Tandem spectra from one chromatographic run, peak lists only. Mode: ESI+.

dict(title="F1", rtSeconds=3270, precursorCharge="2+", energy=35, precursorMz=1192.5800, mz=[457.3262,1251.9031,1868.6404,1873.6171,1910.6412,1949.6105,1950.4813,1954.1283,1957.4552,1967.5691,1984.2333,1993.6360,1994.9852,1998.3175], h=[9,12,13,11,8,17,37,68,100,10,9,60,59,16])

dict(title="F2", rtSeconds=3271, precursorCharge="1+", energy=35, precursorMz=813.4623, mz=[351.1803,403.4371,421.3898,438.7764,439.4064,440.2484,457.3002,458.4979,579.3801,597.4081,615.2886,616.2863,633.0335,651.0375], h=[3,2,19,5,49,3,75,3,8,35,100,9,18,2])

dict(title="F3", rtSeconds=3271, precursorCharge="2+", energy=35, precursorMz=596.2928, mz=[243.5394,378.9248,431.1589,439.0652,496.8305,560.6371,566.6912,578.2366,584.5566,590.4913,615.3239,813.2324,814.2930,945.1658], h=[8,9,9,13,11,8,8,46,8,11,9,100,13,34])

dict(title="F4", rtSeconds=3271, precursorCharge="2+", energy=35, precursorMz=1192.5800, mz=[421.5908,439.3343,457.2757,579.4373,597.2617,615.1935,633.0858,1895.4093,1897.2716,1976.3480,1977.4144,1988.5673,1989.2522,1999.1619], h=[12,20,11,9,11,34,9,59,100,33,22,9,8,20])

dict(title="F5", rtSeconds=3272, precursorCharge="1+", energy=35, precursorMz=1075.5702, mz=[851.4829,905.5859,935.2860,997.4971,1054.1467], h=[16,12,17,22,100])

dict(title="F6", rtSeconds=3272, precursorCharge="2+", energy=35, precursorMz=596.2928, mz=[378.9398,421.4515,435.2808,445.7776,457.0399,496.4390,540.5129,572.5621,578.8390,579.5951,616.4413,642.2021,813.0960,814.2137], h=[20,33,23,36,22,31,41,41,100,81,27,72,26,22])

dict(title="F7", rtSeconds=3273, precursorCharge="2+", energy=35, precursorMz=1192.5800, mz=[457.2225,615.4221,1715.9716,1910.0228,1939.6628,1959.3241,1974.3719,1976.4711,1979.1233,1979.7655,1988.1154,1993.1251,1997.2034,1999.3284], h=[10,16,7,6,43,9,19,16,10,30,10,100,11,20])

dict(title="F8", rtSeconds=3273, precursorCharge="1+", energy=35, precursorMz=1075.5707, mz=[738.0674,915.1469,998.7162,1033.9745], h=[46,25,100,34])

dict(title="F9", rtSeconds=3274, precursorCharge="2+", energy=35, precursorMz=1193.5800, mz=[1915.2538,1917.1461,1921.4191,1955.8103,1965.7463,1972.5276,1973.4994,1978.8580,1980.2811,1982.6907,1985.4563,1994.8157,1998.4061,1999.5314], h=[7,9,32,8,18,12,13,18,100,16,17,35,16,87])

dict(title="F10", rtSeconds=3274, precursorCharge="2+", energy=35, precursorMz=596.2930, mz=[240.8459,297.3304,336.8022,379.1447,421.5334,435.1472,443.1379,495.2031,518.5181,537.6604,560.1002,572.8829,578.9832,718.6218], h=[19,18,15,41,16,17,46,28,35,16,18,41,100,16])

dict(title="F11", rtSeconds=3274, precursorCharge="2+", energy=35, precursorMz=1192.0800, mz=[439.3377,457.2528,615.3557,1838.5602,1855.8518,1882.2522,1914.2494,1921.8563,1951.3842,1961.8040,1989.1248,1993.3654,1995.1838,1997.4686], h=[13,11,18,14,42,12,11,51,11,12,12,66,18,100])

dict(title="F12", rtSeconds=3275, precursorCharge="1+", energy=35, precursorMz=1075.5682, mz=[705.0048,872.5428,904.7563,925.3599,1052.6846,1058.5073], h=[15,46,18,39,32,100])

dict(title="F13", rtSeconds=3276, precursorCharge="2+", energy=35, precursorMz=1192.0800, mz=[439.3084,457.3431,597.2512,615.3953,1935.0001,1936.4534,1957.6541,1968.3451,1977.9786,1980.6125,1990.9216,1995.4711,1997.1654,1999.6810], h=[8,9,7,14,7,7,7,7,24,10,26,6,15,100])

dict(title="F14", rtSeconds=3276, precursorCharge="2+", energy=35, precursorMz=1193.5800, mz=[1918.3373,1935.8434,1938.7081,1941.1838,1944.5266,1948.9294,1964.7784,1967.5002,1972.3536,1978.6169,1985.1707,1989.8900,1991.6028,1996.1395], h=[12,100,15,21,14,16,76,27,23,26,14,46,25,26])

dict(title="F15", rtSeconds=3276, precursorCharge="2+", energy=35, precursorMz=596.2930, mz=[187.0623,195.4482,209.5845,351.3844,433.3317,439.3522,441.0877,449.4966,481.6399,490.8304,577.9745,579.5563,615.2713,814.0365], h=[46,21,13,14,21,77,27,10,14,11,9,47,35,100])

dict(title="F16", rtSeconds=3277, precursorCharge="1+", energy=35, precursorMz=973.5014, mz=[363.1585,409.6825,471.4410,593.3000,797.7175,827.1452,870.5903,912.5935,946.0667,955.1906,956.2337], h=[32,11,12,37,23,41,28,12,55,16,100])

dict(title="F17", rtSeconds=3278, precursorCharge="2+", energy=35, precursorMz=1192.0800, mz=[421.3838,439.4664,597.3192,615.3573,1888.7164,1938.2699,1948.1119,1951.1383,1959.5667,1963.1520,1964.4877,1968.9581,1971.5416,1972.5331], h=[28,49,26,68,28,54,79,37,39,53,100,26,76,30])

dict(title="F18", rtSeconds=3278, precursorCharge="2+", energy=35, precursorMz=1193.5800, mz=[1842.5651,1876.5492,1909.4911,1933.3240,1951.9094,1952.5461,1955.2458,1964.9586,1977.5784,1988.8766,1989.9960,1994.9182,1995.9952,1997.6361], h=[9,64,24,9,100,40,29,22,40,13,24,10,47,32])

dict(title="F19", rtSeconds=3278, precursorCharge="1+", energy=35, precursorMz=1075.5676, mz=[351.5623], h=[100])

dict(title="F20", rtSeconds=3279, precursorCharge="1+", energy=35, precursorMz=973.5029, mz=[471.6785,628.5531,646.7336,649.3368,777.0747,797.4097,887.4476,927.6933,928.3021,930.0232,955.2549,957.9952,959.6957,962.9258], h=[15,13,22,21,20,48,94,20,75,27,100,86,28,95])

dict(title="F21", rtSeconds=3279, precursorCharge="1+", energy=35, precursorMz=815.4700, mz=[439.4430,440.3596,441.5094,457.4150,458.4009,459.4160,580.4241,597.5146,598.3452,599.4800,615.4158,616.2653,617.3981,634.4796], h=[65,59,31,61,65,61,13,21,30,38,67,95,100,27])

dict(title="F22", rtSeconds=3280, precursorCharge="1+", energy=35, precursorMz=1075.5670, mz=[528.0187,829.5475,1053.7402], h=[71,100,91])

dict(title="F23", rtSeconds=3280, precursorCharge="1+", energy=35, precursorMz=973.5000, mz=[388.1847,441.2627,453.1028,471.2820,495.6021,827.3470,924.9348,931.5145,942.3404,947.1098,958.2773], h=[25,23,33,18,10,21,17,10,44,100,37])

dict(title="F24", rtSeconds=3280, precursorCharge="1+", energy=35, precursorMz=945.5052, mz=[408.8971,421.1913,423.3709,439.3026,457.3843,553.3328,571.3968,579.5081,597.5505,615.1981,615.8054,633.1731,764.8947,903.0410], h=[4,23,5,46,36,6,4,6,18,100,9,8,12,5])

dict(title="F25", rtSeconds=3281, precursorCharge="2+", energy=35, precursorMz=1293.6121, mz=[1875.0985,1881.4694,1889.1879,1901.0343,1907.8275,1925.1219,1941.5154,1949.9877,1954.9901,1970.5868,1971.2585,1991.8220,1992.6986,1993.7693], h=[2,17,9,12,4,4,3,14,26,39,8,100,3,12])

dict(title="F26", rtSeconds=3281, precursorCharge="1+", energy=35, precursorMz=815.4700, mz=[421.0367,422.4558,439.0475,440.0489,458.2059,459.2987,570.1149,581.5976,597.5388,598.4759,599.6113,615.3409,616.8242,617.4340], h=[19,23,44,63,91,85,21,34,37,24,21,53,99,100])

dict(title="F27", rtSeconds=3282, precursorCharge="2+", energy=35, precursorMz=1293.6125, mz=[1888.4874,1929.3474,1933.6141,1934.2297,1940.4401,1942.4298,1963.5217,1965.1749,1970.0563,1982.4342,1989.0011,1991.3695,1997.2509,1999.7097], h=[18,21,12,25,13,11,23,11,100,70,19,13,23,28])

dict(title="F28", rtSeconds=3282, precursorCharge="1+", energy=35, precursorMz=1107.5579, mz=[295.8061,659.1119,909.0739,1041.6943,1057.8026,1093.0172], h=[25,11,100,15,79,30])

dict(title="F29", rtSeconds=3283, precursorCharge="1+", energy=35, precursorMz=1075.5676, mz=[520.0242,601.5297,1014.7306,1045.6362], h=[38,40,100,65])

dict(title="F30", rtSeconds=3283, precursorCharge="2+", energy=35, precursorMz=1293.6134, mz=[1876.5731,1948.1023,1959.0299,1976.3705,1986.9808,1989.7415,1994.0852,1994.7689], h=[4,3,2,4,2,3,11,100])

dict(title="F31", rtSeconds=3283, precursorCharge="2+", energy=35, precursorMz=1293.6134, mz=[1852.3219,1866.5978,1890.1198,1944.1984,1951.6525,1958.2638,1961.4879,1964.6057,1969.8635,1973.2799,1977.0051,1983.0818,1990.3070,1999.0868], h=[19,94,10,60,12,10,8,14,64,15,9,10,27,100])

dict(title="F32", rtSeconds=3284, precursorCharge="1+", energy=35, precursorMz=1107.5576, mz=[309.0098,551.4858,748.1057,841.2942,851.9183,908.6514,997.0048], h=[27,9,24,30,10,100,81])

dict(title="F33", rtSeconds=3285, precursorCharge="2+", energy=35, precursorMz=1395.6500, mz=[1847.4535,1893.6941,1902.3141,1916.9724,1923.6615,1924.5267,1955.2045,1957.6459,1958.6750,1982.7667,1991.7845,1994.8629,1997.0271,1998.8041], h=[20,10,19,11,49,45,21,21,11,33,11,21,25,100])

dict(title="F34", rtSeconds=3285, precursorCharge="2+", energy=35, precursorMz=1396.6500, mz=[1809.9137,1825.6014,1855.2513,1905.4476,1943.8658,1948.3986,1951.8925,1953.9828,1967.0621,1977.4442,1985.8981,1991.3689,1994.2850,1998.0194], h=[41,59,25,48,43,36,100,72,57,39,72,43,33,33])

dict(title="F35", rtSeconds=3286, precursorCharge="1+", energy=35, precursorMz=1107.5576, mz=[591.5931,881.6404,910.0721,916.2053,1005.7209], h=[15,23,100,5,5])

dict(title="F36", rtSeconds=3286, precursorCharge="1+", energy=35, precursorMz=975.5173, mz=[351.1656,439.1267,556.5995,615.2106,713.3120,748.4800,878.1425,898.7117,920.6356], h=[16,15,15,23,45,21,9,100,44])

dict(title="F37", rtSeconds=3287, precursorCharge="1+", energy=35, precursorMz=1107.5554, mz=[554.7821,909.7170,910.4902,931.4883,939.0563,1053.0222,1089.8649], h=[4,100,5,8,28,26,46])

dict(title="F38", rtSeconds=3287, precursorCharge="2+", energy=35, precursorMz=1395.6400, mz=[1852.5709,1864.3204,1868.9305,1926.0310,1940.3126,1964.6969,1968.0276,1971.6249,1972.5262,1983.4313,1985.7179,1987.0583,1991.1547,1992.9098], h=[39,20,18,32,34,27,20,16,39,19,21,25,19,100])

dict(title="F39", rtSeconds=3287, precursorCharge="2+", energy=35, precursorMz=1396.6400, mz=[1920.3759,1924.1608,1947.5837,1948.8099,1967.6964,1968.8503,1973.4562,1974.7084,1981.7507,1989.3254,1992.8173,1994.4427,1997.7601,1998.7384], h=[9,10,13,71,40,9,17,16,10,5,15,100,8,29])

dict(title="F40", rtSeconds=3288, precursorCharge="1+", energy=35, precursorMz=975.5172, mz=[364.9953,421.4812,438.9915,457.2548,475.0727,561.4152,612.0572,615.3334,633.1163,689.7773,798.9544,813.8286,852.2906,954.3782], h=[15,28,11,53,23,23,15,70,100,27,18,9,49,8])

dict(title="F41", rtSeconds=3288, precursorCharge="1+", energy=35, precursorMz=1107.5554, mz=[667.7534,809.2747,977.0475,1058.5385,1087.2932], h=[44,54,69,100,59])

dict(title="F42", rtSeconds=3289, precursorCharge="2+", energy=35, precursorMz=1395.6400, mz=[1843.6429,1897.5863,1921.7806,1924.6145,1961.6927,1965.9955,1967.6259,1969.9196,1971.4796,1974.2985,1977.7006,1978.4161,1995.4469,1996.5496], h=[14,100,72,17,11,28,32,52,25,19,82,69,46,12])

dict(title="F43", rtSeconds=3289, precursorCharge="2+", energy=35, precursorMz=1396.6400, mz=[1596.5138,1905.5824,1929.6979,1933.9958,1941.7073,1951.4207,1962.3287,1964.1239,1971.5521,1975.4791,1976.9779,1979.3689,1994.9915,1997.7668], h=[6,14,100,5,4,5,16,4,11,9,6,11,76,29])

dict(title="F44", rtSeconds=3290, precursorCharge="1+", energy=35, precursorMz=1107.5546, mz=[535.1528,536.5438,844.3132,900.3353,905.6281,910.0402,912.6552,928.4447,959.4867,962.5135,966.2468,1010.8398,1094.1543], h=[24,51,84,61,44,31,39,36,13,21,57,85,100])

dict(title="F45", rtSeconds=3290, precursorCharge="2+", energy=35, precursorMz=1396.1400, mz=[1904.5280,1920.0323,1948.3329,1950.2152,1951.8663,1959.8732,1963.3396,1964.4958,1973.7372,1975.7834,1978.6155,1989.1542,1990.4944,1994.3024], h=[82,11,88,40,19,58,100,13,19,21,17,66,39,13])

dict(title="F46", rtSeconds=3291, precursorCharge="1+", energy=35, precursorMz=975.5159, mz=[279.9619,314.2907,456.8895,598.6407,612.9771,615.2748,616.4612,634.3263,814.3157,859.9339,929.0616], h=[37,36,9,100,23,6,13,25,20,7,36])

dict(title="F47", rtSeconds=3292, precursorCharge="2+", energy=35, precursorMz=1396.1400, mz=[1846.5833,1866.5862,1875.1464,1911.4882,1924.0226,1925.9977,1947.0720,1948.9325,1956.3685,1959.1794,1964.0989,1971.5560,1973.1854,1983.6932], h=[21,29,9,100,16,23,12,10,24,57,13,23,11,19])

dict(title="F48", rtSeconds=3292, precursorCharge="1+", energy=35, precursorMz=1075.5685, mz=[517.7214,557.5586,788.6028,1015.5847,1045.7300,1057.4005,1074.0580], h=[25,39,63,25,86,100,38])

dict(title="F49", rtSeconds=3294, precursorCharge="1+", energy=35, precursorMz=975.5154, mz=[268.3065,346.6709,415.3405,420.9668,597.4877,615.7442,616.3882,633.3605,795.8106,813.0761,899.6932,916.5038,930.1421,942.2822], h=[48,18,35,17,21,66,27,15,51,93,28,17,24,100])

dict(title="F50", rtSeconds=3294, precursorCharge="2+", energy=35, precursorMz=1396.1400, mz=[1853.2911,1881.5509,1888.8356,1923.8499,1925.7938,1935.6034,1944.4525,1953.9301,1970.9373,1972.1991,1989.4779,1992.1857,1996.7015,1999.8147], h=[37,10,15,8,9,8,25,100,30,11,16,57,27,8])

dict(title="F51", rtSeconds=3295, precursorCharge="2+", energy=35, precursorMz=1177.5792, mz=[1843.7040,1876.3795,1878.2740,1893.5104,1960.3646,1971.3840,1978.0089,1980.6984,1988.9640,1992.6774,1994.4540,1995.1160,1996.4232,1997.6537], h=[73,17,18,21,27,23,18,37,20,100,70,32,37,59])

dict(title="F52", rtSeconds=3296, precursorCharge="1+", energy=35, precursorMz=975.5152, mz=[422.5109,439.9084,490.8645,494.9272,598.3763,616.4734,632.8502,633.6982,795.7615,812.8480,814.0128,815.7288,863.6889,930.7194], h=[100,73,29,25,58,78,36,28,42,89,85,89,70,25])

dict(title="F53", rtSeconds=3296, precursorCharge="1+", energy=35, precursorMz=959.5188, mz=[379.2514,388.7479,414.3892,442.0905,478.2807,595.1392,617.1355,632.4456,635.0004,739.5091,740.4037,803.7480,868.5374,903.4786], h=[28,17,58,13,69,100,49,51,32,33,63,31,68,52])

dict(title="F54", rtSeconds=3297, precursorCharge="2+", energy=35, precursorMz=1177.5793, mz=[1873.9646,1921.3116,1926.3180,1949.7346,1962.0282,1964.8137,1970.7067,1973.5626,1976.1576,1979.6285,1991.0378,1994.1139,1995.4333,1999.2374], h=[14,42,18,60,14,19,14,25,100,33,58,24,60,18])

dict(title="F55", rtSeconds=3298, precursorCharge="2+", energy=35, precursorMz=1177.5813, mz=[1876.1838,1881.2010,1893.3948,1939.5417,1947.5331,1951.8871,1973.3158,1976.6556,1979.7605,1988.4962,1991.1287,1991.9467,1994.5563,1999.7848], h=[4,10,4,4,9,5,10,100,26,10,11,5,5,5])

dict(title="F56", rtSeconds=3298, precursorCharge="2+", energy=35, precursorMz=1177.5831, mz=[1872.3069,1889.0111,1890.0768,1907.2224,1932.4352,1936.3147,1944.9159,1951.0886,1969.7000,1973.6837,1980.0355,1987.8342,1996.5105,1999.8300], h=[12,8,9,100,17,7,6,18,51,10,50,10,8,7])

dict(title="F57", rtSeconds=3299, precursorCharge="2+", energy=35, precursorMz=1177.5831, mz=[1850.3439,1883.8451,1934.4374,1938.3676,1945.5256,1954.2943,1961.9631,1974.8250,1978.3651,1985.6534,1989.3446,1990.4421,1995.3387,1999.8861], h=[35,11,29,32,11,11,25,22,9,100,10,18,46,24])

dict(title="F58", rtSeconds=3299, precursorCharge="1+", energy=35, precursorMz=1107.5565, mz=[698.5790,769.7195,776.8527,933.7865,1067.0820], h=[100,43,54,79,90])

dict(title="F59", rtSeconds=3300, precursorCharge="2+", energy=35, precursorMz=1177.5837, mz=[1073.3928,1921.1897,1938.0359,1948.1454,1952.6769,1963.7899,1973.4532,1983.7504,1984.8448,1987.1711,1989.7296,1991.0984,1995.0785,1999.1532], h=[4,5,5,5,7,36,5,7,100,8,4,5,9,43])

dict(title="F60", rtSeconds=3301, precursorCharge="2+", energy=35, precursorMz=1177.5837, mz=[1881.7150,1909.9182,1926.8119,1934.9515,1953.3561,1956.6017,1967.5671,1968.7362,1976.1420,1980.4709,1985.7382,1986.8058,1993.5258,1999.9679], h=[23,5,6,7,100,40,15,17,11,5,6,18,9,15])

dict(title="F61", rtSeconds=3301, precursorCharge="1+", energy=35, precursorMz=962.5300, mz=[459.4533,486.5873,598.4871,615.4807,617.0221,713.1793,843.8804,909.0723,933.5884,950.2891], h=[22,20,5,21,7,8,100,51,17,37])

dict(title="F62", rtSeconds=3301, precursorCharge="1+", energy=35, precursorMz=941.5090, mz=[278.9844,450.2525,740.0248,809.1748,853.2358,915.8516], h=[47,79,37,64,100,45])

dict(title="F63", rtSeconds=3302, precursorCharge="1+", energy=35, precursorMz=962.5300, mz=[456.1953,458.5099,486.2570,612.0260,673.9995,726.4738,739.8688,763.9400,812.4431,813.5295,814.3165,847.6552], h=[25,51,26,23,32,75,100,33,27,99,72,16])

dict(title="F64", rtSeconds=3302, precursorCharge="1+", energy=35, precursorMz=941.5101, mz=[439.4636,469.3546,558.2408,611.1364,615.3262,663.9937,694.8246,795.3445,923.2216,927.6362], h=[11,41,10,6,11,13,7,100,6,11])

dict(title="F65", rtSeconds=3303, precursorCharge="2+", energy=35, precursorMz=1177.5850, mz=[1930.6512,1933.4314,1942.2616,1945.5243,1947.0090,1947.8142,1949.0533,1954.9252,1960.9523,1974.8248,1977.7360,1990.6844,1994.3113,1998.1376], h=[58,26,32,43,40,87,39,59,17,18,47,100,20,81])

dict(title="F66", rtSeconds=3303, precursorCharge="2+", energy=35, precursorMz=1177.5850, mz=[1822.3519,1876.7605,1885.2833,1893.5258,1917.4122,1930.9978,1932.6388,1959.2418,1968.1570,1974.2415,1978.7195,1980.9738,1994.2898,1996.7802], h=[10,36,11,18,61,14,33,38,10,100,12,43,16,38])

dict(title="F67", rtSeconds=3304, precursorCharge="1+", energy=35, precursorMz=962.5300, mz=[615.4272,641.3355,670.4834,800.4453,815.1087,816.1636,855.3593,874.5417,896.2567,915.9974,917.2126,943.9634], h=[23,14,60,29,46,17,91,100,21,33,52,45])

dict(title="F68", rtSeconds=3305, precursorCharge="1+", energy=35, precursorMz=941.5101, mz=[323.8623,421.2847,475.8354,585.1823,701.3291,916.4895], h=[62,77,26,17,50,100])

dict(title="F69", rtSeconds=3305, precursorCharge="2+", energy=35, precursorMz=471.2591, mz=[151.1175,161.2284,230.3904,313.0944,315.4777,424.9754,429.4239,443.3050,453.2445,454.3265,614.8175,632.7643,633.9008,795.3445], h=[21,43,19,29,29,22,51,37,100,26,38,30,63,55])

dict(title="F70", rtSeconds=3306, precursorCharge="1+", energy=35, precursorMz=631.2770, mz=[599.2646], h=[100])

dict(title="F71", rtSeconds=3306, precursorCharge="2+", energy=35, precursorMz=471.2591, mz=[131.0576,211.0749,266.8826,268.1388,286.3212,323.0335,354.1921,356.3656,427.5646,452.4979,453.4116,615.0782,735.0753,795.1697], h=[24,22,45,28,36,59,39,38,99,76,56,35,32,100])

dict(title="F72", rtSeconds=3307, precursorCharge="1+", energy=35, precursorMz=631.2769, mz=[599.2648], h=[100])

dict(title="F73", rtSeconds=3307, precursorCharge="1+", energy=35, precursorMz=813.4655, mz=[295.2184,317.6895,329.7414,365.2042,393.3556,421.3644,439.2646,457.2789,579.4762,597.2360,615.3102,627.6512,633.1526,795.2691], h=[15,11,11,23,11,44,70,90,31,100,100,11,35,17])

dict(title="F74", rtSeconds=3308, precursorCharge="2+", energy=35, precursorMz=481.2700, mz=[260.9877,308.4838,309.3057,347.0377,381.2756,398.5645,406.9665,419.2907,449.2729,458.0257,590.0873,795.0347,796.5086,814.1255], h=[30,19,18,23,16,31,100,13,17,14,11,9,26,31])

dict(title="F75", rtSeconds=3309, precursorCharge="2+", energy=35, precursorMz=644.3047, mz=[359.4061,395.2516,466.4868,469.1284,570.4254,571.1254,599.7936,614.1180,626.3912,754.9409,802.8655,811.1872,840.6238,957.2881], h=[40,26,32,42,100,55,37,53,40,37,27,53,26,36])

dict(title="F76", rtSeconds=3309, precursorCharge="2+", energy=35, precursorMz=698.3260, mz=[335.0214,469.9955,475.0074,549.2651,569.3482,644.3937,649.2421,654.6139,666.3606,680.3495,761.3962,815.1757,918.2941,1087.7770], h=[20,27,45,33,47,46,100,19,28,66,26,29,53,33])

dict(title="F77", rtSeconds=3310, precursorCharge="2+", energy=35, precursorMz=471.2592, mz=[223.6005,261.1271,315.9618,339.4428,349.1874,370.3752,371.2726,387.3409,395.2258,398.2111,410.9605,452.4512,453.3100,633.1996], h=[41,17,26,36,23,15,33,47,19,69,11,76,95,100])

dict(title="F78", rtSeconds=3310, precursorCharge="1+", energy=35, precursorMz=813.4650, mz=[421.4844,423.7319,439.0019,439.6960,445.4716,457.3005,463.3071,541.2855,579.2877,597.3603,615.3362,633.0373,651.1610,679.4267], h=[22,11,8,10,12,69,7,9,22,40,100,12,19,11])

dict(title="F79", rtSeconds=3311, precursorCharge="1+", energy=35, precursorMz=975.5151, mz=[471.0923,633.4142,768.4726,959.5828], h=[12,49,40,100])

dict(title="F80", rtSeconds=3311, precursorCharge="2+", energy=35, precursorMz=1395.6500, mz=[1892.1150,1921.2594,1927.7501,1943.7904,1945.0486,1948.4055,1956.8937,1972.1848,1973.2853,1985.4196,1988.8850,1995.4114,1998.1871,1999.9147], h=[24,49,29,88,100,19,28,20,19,56,59,27,32,21])

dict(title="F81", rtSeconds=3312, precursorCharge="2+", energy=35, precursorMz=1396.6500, mz=[1791.2123,1914.6266,1925.8220,1928.8221,1931.7755,1939.6541,1956.0009,1959.1951,1962.8038,1971.6010,1975.0641,1978.6705,1989.9480,1996.6769], h=[14,11,6,6,20,12,34,14,5,28,7,8,100,84])

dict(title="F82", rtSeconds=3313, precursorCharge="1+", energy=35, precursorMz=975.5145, mz=[457.2576,562.2629,604.7589,729.3486,744.9841,829.3181,832.6632,963.1506], h=[15,11,40,24,40,19,12,100])

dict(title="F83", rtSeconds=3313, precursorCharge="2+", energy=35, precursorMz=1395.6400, mz=[1877.1993,1894.4133,1931.0597,1934.2732,1941.5863,1945.1366,1962.7494,1965.2369,1966.0203,1973.5204,1974.6718,1977.5223,1982.9161,1990.5782], h=[19,8,6,14,6,6,30,9,6,23,100,10,78,74])

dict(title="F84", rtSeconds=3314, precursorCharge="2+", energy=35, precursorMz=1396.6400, mz=[1884.8966,1907.2805,1927.0590,1937.7279,1944.2052,1958.1672,1962.7047,1964.4293,1968.3236,1978.6239,1982.3322,1986.1760,1992.5963,1999.6852], h=[12,28,13,11,9,100,27,14,10,18,54,15,13,93])

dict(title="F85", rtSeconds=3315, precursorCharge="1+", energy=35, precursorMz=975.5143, mz=[372.1294,399.2715,439.2982,541.4883,543.2290,915.6331,926.8467,931.0309,956.2859], h=[14,22,100,35,42,28,42,86,12])

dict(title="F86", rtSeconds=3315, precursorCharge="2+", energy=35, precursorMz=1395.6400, mz=[1730.5205,1819.3817,1880.4460,1908.3524,1920.6288,1943.4171,1950.4808,1962.0785,1969.8378,1981.7365,1982.8182,1986.1794,1987.9725,1996.3577], h=[7,11,7,5,4,18,9,48,16,10,4,8,100,31])

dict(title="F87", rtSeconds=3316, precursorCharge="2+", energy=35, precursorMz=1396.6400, mz=[1824.2382,1933.0626,1942.0066,1952.9519,1963.2828,1965.1458,1967.4708,1971.7626,1980.1218,1980.8191,1988.6019,1990.8040,1991.6730,1992.7164], h=[16,10,8,7,34,22,21,22,71,38,21,8,100,10])

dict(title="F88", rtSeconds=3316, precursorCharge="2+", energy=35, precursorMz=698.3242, mz=[312.1511,321.3014,401.2353,465.0600,551.4571,579.2238,581.7468,617.4109,666.2210,679.5480,753.1012,822.2463,905.0361,1016.6504], h=[28,18,15,19,29,12,33,16,21,15,100,26,56,24])

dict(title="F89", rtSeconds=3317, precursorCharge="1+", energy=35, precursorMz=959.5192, mz=[868.8990,927.2252], h=[30,100])

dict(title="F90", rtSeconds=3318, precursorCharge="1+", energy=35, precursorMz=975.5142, mz=[321.1038,329.1676,363.9764,439.2028,440.1297,458.1722,579.4025,598.3134,615.1735,616.5151,632.6458,633.9067,812.8632,863.4561], h=[25,13,17,100,21,14,66,16,75,22,30,44,14,80])

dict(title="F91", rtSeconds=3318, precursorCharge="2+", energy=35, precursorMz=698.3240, mz=[276.7726,320.1823,521.2027,536.6527,550.1411,552.5157,575.2145,608.4667,666.0474,683.7687,770.7418,790.6010,830.0534,869.3403], h=[18,20,22,21,36,22,16,16,26,28,82,45,60,100])

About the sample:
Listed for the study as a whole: food metagenome, blank sample
Instrument: LTQ-FT (Thermo Fisher Scientific)
Sample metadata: food: Tofu; organism: food metagenome
Title: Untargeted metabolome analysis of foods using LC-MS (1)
